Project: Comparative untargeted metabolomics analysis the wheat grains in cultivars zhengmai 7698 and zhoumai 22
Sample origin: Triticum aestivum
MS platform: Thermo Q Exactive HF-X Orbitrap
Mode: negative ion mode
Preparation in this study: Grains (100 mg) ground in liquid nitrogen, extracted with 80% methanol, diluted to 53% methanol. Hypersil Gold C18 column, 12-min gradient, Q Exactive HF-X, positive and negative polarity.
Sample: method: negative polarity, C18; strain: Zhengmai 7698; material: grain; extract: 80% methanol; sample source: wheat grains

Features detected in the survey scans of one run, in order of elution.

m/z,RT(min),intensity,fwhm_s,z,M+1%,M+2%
183.0068,5.47,1.3e6,40,-,-,-
268.0810,5.47,1.2e6,3,-,-,-
491.1947,5.47,1.1e6,2,-,-,-
503.1205,5.47,1.1e6,2,-,-,-
1317.4077,5.47,1.0e6,2,-,-,-
334.1512,5.48,5.6e6,5,-,-,-
621.2200,5.48,2.0e6,5,-,-,-
215.0131,5.48,1.8e6,48,-,-,-
377.0991,5.48,1.4e6,4,-,-,-
507.0734,5.48,1.2e6,3,-,-,-
431.0985,5.48,1.2e6,5,-,-,-
643.2051,5.48,1.1e6,4,-,-,-
479.1227,5.49,3.2e6,5,-,-,-
441.1772,5.49,1.2e6,4,-,-,-
383.1140,5.49,1.2e6,4,-,-,-
613.1920,5.49,1.1e6,3,-,-,-
249.0617,5.50,4.4e6,5,-,-,-
419.1697,5.50,2.6e6,5,-,-,-
487.1053,5.50,2.2e6,5,-,-,-
237.0806,5.50,2.0e6,4,-,-,-
525.2561,5.50,1.6e6,6,-,-,-
335.1354,5.50,1.3e6,8,-,-,-
507.1509,5.50,1.2e6,4,-,-,-
185.0368,5.50,1.2e6,2,-,-,-
241.0104,5.51,7.8e6,24,-,-,-
225.1131,5.51,6.5e6,5,-,-,-
637.1784,5.51,4.7e6,4,1,30,-
267.0725,5.51,4.3e6,5,-,-,-
845.2522,5.51,3.5e6,6,1,47,-
479.2139,5.51,3.1e6,8,-,-,-
283.0861,5.51,2.7e6,6,-,-,-
693.2053,5.51,1.4e6,5,-,-,-
297.1008,5.51,1.1e6,5,-,-,-
331.0829,5.51,1.0e6,4,-,-,-
675.1975,5.51,1.0e6,2,-,-,-
181.0503,5.52,4.9e6,5,-,-,-
161.0812,5.52,3.7e6,5,-,-,-
521.0895,5.52,1.5e6,4,-,-,-
529.2296,5.52,1.1e6,4,-,-,-
197.0816,5.52,1.1e6,6,-,-,-
437.1669,5.53,4.3e6,5,1,21,-
171.0064,5.53,2.0e6,67,-,-,-
333.1097,5.53,1.5e6,4,-,-,-
343.0828,5.53,1.4e6,4,-,-,-
343.1193,5.53,1.4e6,3,-,-,-
593.1883,5.53,1.4e6,4,-,-,-
189.1128,5.53,1.2e6,9,-,-,-
167.1071,5.53,1.1e6,3,-,-,-
166.0264,5.53,1.0e6,3,-,-,-
245.0933,5.54,6.6e6,5,-,-,-
409.2812,5.54,6.1e6,7,1,24,-
223.0975,5.54,6.0e6,4,-,-,-
130.0864,5.54,5.7e6,5,-,-,-
451.0679,5.54,2.7e6,9,-,-,-
319.0942,5.54,2.7e6,7,-,-,-
1213.3618,5.54,2.2e6,5,1,61,-
238.0697,5.54,1.9e6,4,-,-,-
381.1922,5.54,1.8e6,4,-,-,-
137.0010,5.54,1.7e6,25,-,-,-
319.0852,5.54,1.6e6,6,-,-,-
209.0454,5.54,1.6e6,12,-,-,-
241.1193,5.54,1.5e6,5,-,-,-
293.1012,5.54,1.5e6,4,-,-,-
577.1573,5.54,1.5e6,13,-,-,-
279.0851,5.54,1.2e6,2,-,-,-
291.0851,5.54,1.1e6,4,-,-,-
322.9778,5.54,1.0e6,8,-,-,-
250.9949,5.55,7.0e6,13,-,-,-
186.1131,5.55,5.2e6,4,-,-,-
225.0075,5.55,4.2e6,6,-,-,-
433.1508,5.55,3.9e6,5,1,24,-
113.0597,5.55,3.7e6,5,-,-,-
365.1820,5.55,3.3e6,5,-,-,-
223.0194,5.55,3.1e6,38,-,-,-
207.1024,5.55,1.9e6,4,-,-,-
305.1246,5.55,1.4e6,3,-,-,-
116.0495,5.55,1.3e6,5,-,-,-
315.0879,5.55,1.2e6,10,-,-,-
179.1072,5.55,1.2e6,3,-,-,-
247.1188,5.55,1.2e6,3,-,-,-
391.1030,5.55,1.1e6,3,-,-,-
345.0986,5.55,1.0e6,7,-,-,-
163.0394,5.56,8.2e6,4,-,-,-
237.0407,5.56,7.1e6,6,-,-,-
246.0983,5.56,4.7e6,5,-,-,-
227.1288,5.56,4.7e6,8,-,-,-
443.1928,5.56,4.4e6,8,1,26,-
119.0492,5.56,4.0e6,4,-,-,-
251.0926,5.56,3.1e6,5,-,-,-
481.2298,5.56,2.9e6,8,-,-,-
247.0195,5.56,2.4e6,42,-,-,-
745.2365,5.56,2.0e6,5,-,-,-
207.0079,5.56,1.7e6,16,-,-,-
268.0809,5.56,1.6e6,4,-,-,-
487.1821,5.56,1.4e6,8,-,-,-
409.0901,5.56,1.2e6,7,-,-,-
241.1082,5.56,1.0e6,24,-,-,-
221.0454,5.57,7.3e6,5,-,-,-
387.1095,5.57,5.0e6,5,1,23,-
409.0755,5.57,2.6e6,4,-,-,-
206.0820,5.57,1.9e6,4,-,-,-
537.1806,5.57,1.9e6,6,-,-,-
559.2033,5.57,1.7e6,4,-,-,-
491.1200,5.57,1.6e6,4,-,-,-
313.0314,5.57,1.5e6,32,-,-,-
387.2029,5.57,1.3e6,16,-,-,-
317.0668,5.57,1.2e6,4,-,-,-
428.1564,5.57,1.2e6,3,-,-,-
357.0984,5.58,6.9e6,6,-,-,-
401.0881,5.58,5.4e6,5,1,25,-
255.1239,5.58,4.7e6,6,-,-,-
715.2256,5.58,3.9e6,6,1,44,-
178.0266,5.58,2.8e6,5,-,-,-
234.9835,5.58,2.3e6,6,-,-,-
429.2135,5.58,2.1e6,9,-,-,-
133.0285,5.58,2.0e6,5,-,-,-
363.1303,5.58,1.9e6,6,-,-,-
151.1120,5.58,1.8e6,7,-,-,-
149.0599,5.58,1.7e6,5,-,-,-
354.1019,5.58,1.6e6,4,-,-,-
280.0827,5.58,1.3e6,4,-,-,-
1273.3816,5.58,1.3e6,4,-,-,-
643.2395,5.58,1.3e6,7,-,-,-
311.0668,5.58,1.2e6,3,-,-,-
165.0914,5.59,7.5e6,4,-,-,-
385.0936,5.59,4.2e6,5,1,25,-
158.0815,5.59,3.9e6,5,-,-,-
389.0836,5.59,3.3e6,5,-,-,-
529.2064,5.59,3.2e6,3,-,-,-
423.1880,5.59,2.8e6,6,-,-,-
125.0597,5.59,2.4e6,4,-,-,-
447.1303,5.59,2.2e6,5,-,-,-
593.1520,5.59,2.2e6,5,-,-,-
281.1008,5.59,2.1e6,5,-,-,-
378.1773,5.59,2.1e6,6,-,-,-
685.2159,5.59,2.0e6,5,-,-,-
213.1129,5.59,1.7e6,17,-,-,-
151.0756,5.59,1.7e6,6,-,-,-
173.0966,5.59,1.5e6,3,-,-,-
214.1082,5.59,1.3e6,8,-,-,-
164.0835,5.59,1.2e6,3,-,-,-
457.0709,5.59,1.1e6,3,-,-,-
959.2838,5.60,5.8e6,5,1,56,19
341.1037,5.60,3.6e6,5,-,-,-
471.1849,5.60,3.5e6,5,-,-,-
405.2499,5.60,3.1e6,14,-,-,-
181.0141,5.60,2.3e6,4,-,-,-
1155.3950,5.60,1.7e6,5,-,-,-
175.0758,5.60,1.6e6,5,-,-,-
623.1626,5.60,1.4e6,3,-,-,-
771.2519,5.60,1.2e6,4,-,-,-
553.3240,5.61,7.4e6,6,1,29,-
417.1194,5.61,4.4e6,8,1,25,-
787.2835,5.61,4.3e6,5,1,42,-
280.9527,5.61,2.2e6,4,-,-,-
207.0659,5.61,1.7e6,7,-,-,-
657.2198,5.61,1.5e6,4,-,-,-
159.0060,5.61,1.4e6,33,-,-,-
981.2651,5.61,1.4e6,4,-,-,-
427.2472,5.61,1.3e6,4,-,-,-
358.1020,5.61,1.1e6,5,-,-,-
162.9978,5.62,6.0e6,19,-,-,-
469.1699,5.62,4.6e6,5,1,21,-
174.9978,5.62,4.1e6,18,-,-,-
255.0260,5.62,3.8e6,28,-,-,-
283.1187,5.62,3.3e6,6,-,-,-
403.1403,5.62,3.1e6,5,-,-,-
271.0207,5.62,2.9e6,39,-,-,-
591.1729,5.62,2.3e6,5,-,-,-
597.1984,5.62,2.0e6,8,-,-,-
741.2414,5.62,2.0e6,6,-,-,-
335.1715,5.62,1.8e6,5,-,-,-
204.0663,5.62,1.7e6,4,-,-,-
1327.3920,5.62,1.6e6,5,1,74,-
211.0018,5.62,1.6e6,14,-,-,-
269.1397,5.62,1.4e6,17,-,-,-
439.1826,5.62,1.3e6,3,-,-,-
253.0306,5.62,1.3e6,11,-,-,-
192.0662,5.62,1.3e6,2,-,-,-
199.0972,5.62,1.3e6,23,-,-,-
493.2298,5.62,1.2e6,5,-,-,-
431.1351,5.62,1.1e6,4,-,-,-
159.0655,5.62,6.0e6,5,-,-,-
257.0047,5.62,5.2e6,46,-,-,-
549.2924,5.62,3.0e6,21,-,-,-
215.0922,5.62,2.4e6,5,-,-,-
329.1236,5.62,2.2e6,8,-,-,-
517.1388,5.62,2.0e6,4,-,-,-
383.1137,5.62,1.8e6,4,-,-,-
302.9852,5.62,1.8e6,5,-,-,-
179.0346,5.62,1.6e6,8,-,-,-
392.1720,5.62,1.4e6,3,-,-,-
627.2087,5.62,1.3e6,3,-,-,-
405.1383,5.62,1.3e6,3,-,-,-
273.1346,5.62,1.2e6,4,-,-,-
261.0380,5.62,1.2e6,4,-,-,-
435.2604,5.63,4.1e6,12,-,-,-
407.2659,5.63,2.2e6,29,-,-,-
175.0969,5.63,1.8e6,3,-,-,-
467.1539,5.64,5.9e6,5,1,22,-
